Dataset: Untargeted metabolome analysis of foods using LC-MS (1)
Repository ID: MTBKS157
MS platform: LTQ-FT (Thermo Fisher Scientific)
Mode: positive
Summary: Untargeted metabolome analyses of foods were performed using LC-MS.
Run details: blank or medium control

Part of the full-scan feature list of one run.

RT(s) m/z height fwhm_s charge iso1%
5049 357.245 3.1e3 65 - -
5049 392.287 2.7e3 27 - -
5051 395.301 2.5e3 31 - -
5053 345.282 3.2e3 50 - -
5055 343.266 5.7e3 40 - -
5055 281.247 3.2e3 33 - -
5055 285.224 2.6e3 29 - -
5057 690.536 5.6e3 8 - -
5057 613.812 5.0e3 10 - -
5057 552.433 3.6e3 17 - -
5059 360.274 3.2e3 65 - -
5061 332.279 5.1e3 28 1 19
5061 253.086 3.9e3 16 - -
5061 394.579 3.4e3 46 - -
5061 323.240 3.1e3 25 1 29
5063 613.791 6.2e3 24 - -
5063 311.222 4.9e3 26 - -
5063 552.415 4.3e3 18 - -
5063 394.587 3.0e3 14 - -
5063 283.263 2.9e3 12 - -
5063 502.198 2.6e3 20 - -
5063 345.282 2.6e3 10 - -
5066 472.257 2.6e3 18 - -
5066 422.256 2.6e3 14 - -
5066 454.246 2.5e3 97 - -
5071 552.424 3.8e3 18 - -
5071 345.282 3.0e3 26 - -
5071 394.593 2.9e3 34 - -
5073 424.946 3.1e3 14 - -
5075 285.224 4.2e3 30 - -
5077 249.206 3.3e3 24 - -
5077 422.257 2.5e3 36 - -
5079 355.229 2.6e3 24 - -
5081 399.253 4.3e3 121 - -
5083 373.240 4.6e3 30 - -
5083 283.263 3.6e3 16 - -
5083 342.254 3.2e3 18 - -
5083 281.247 2.7e3 32 - -
5083 413.233 2.7e3 82 - -
5083 431.243 2.5e3 38 - -
5085 249.206 2.7e3 20 - -
5087 613.756 5.9e3 10 - -
5087 690.472 5.7e3 10 - -
5087 789.104 4.2e3 16 - -
5089 323.240 4.5e3 44 - -
5091 332.279 5.0e3 30 - -
5091 552.402 4.1e3 14 - -
5093 613.791 5.8e3 18 - -
5093 789.149 4.5e3 28 - -
5093 342.254 3.6e3 10 - -
5095 445.222 2.5e3 62 - -
5098 690.533 5.7e3 14 - -
5098 613.808 5.6e3 8 - -
5098 253.086 3.6e3 26 - -
5098 552.432 3.4e3 8 - -
5098 424.952 3.0e3 32 - -
5098 357.245 2.6e3 50 - -
5100 690.544 4.8e3 8 - -
5100 613.817 4.7e3 12 - -
5100 392.287 2.7e3 74 - -
5102 311.222 4.3e3 36 - -
5102 399.253 3.8e3 32 - -
5102 378.248 2.6e3 32 - -
5103 373.240 4.7e3 22 - -
5103 345.282 3.4e3 26 - -
5103 313.237 2.6e3 30 - -
5106 342.254 3.7e3 14 - -
5106 424.944 2.9e3 22 - -
5106 381.243 2.9e3 40 - -
5106 394.591 2.8e3 15 - -
5106 355.230 2.6e3 28 - -
5107 789.159 4.5e3 8 - -
5109 613.776 5.5e3 17 - -
5109 552.399 3.6e3 10 - -
5109 483.719 2.5e3 509 - -
5111 332.279 5.4e3 18 - -
5117 690.500 6.0e3 18 - -
5117 472.257 2.4e3 54 - -
5119 789.142 4.3e3 10 - -
5119 552.408 3.7e3 21 - -
5119 342.254 3.0e3 12 - -
5119 394.582 2.9e3 48 - -
5119 283.263 2.6e3 12 - -
5123 552.390 4.0e3 16 - -
5123 424.918 3.5e3 14 - -
5125 364.269 4.0e3 59 - -
5127 424.934 3.3e3 52 - -
5127 1380.979 3.3e3 8 - -
5127 394.585 3.0e3 28 - -
5127 360.274 2.5e3 36 - -
5129 458.278 5.0e3 333 - -
5129 920.673 2.6e3 44 - -
5131 613.795 5.5e3 13 - -
5131 789.158 4.6e3 10 - -
5131 342.254 3.8e3 26 - -
5131 399.253 3.8e3 26 - -
5131 552.417 3.5e3 18 - -
5131 424.942 2.7e3 16 - -
5131 281.247 2.5e3 42 - -
5136 535.838 5.3e3 10 - -
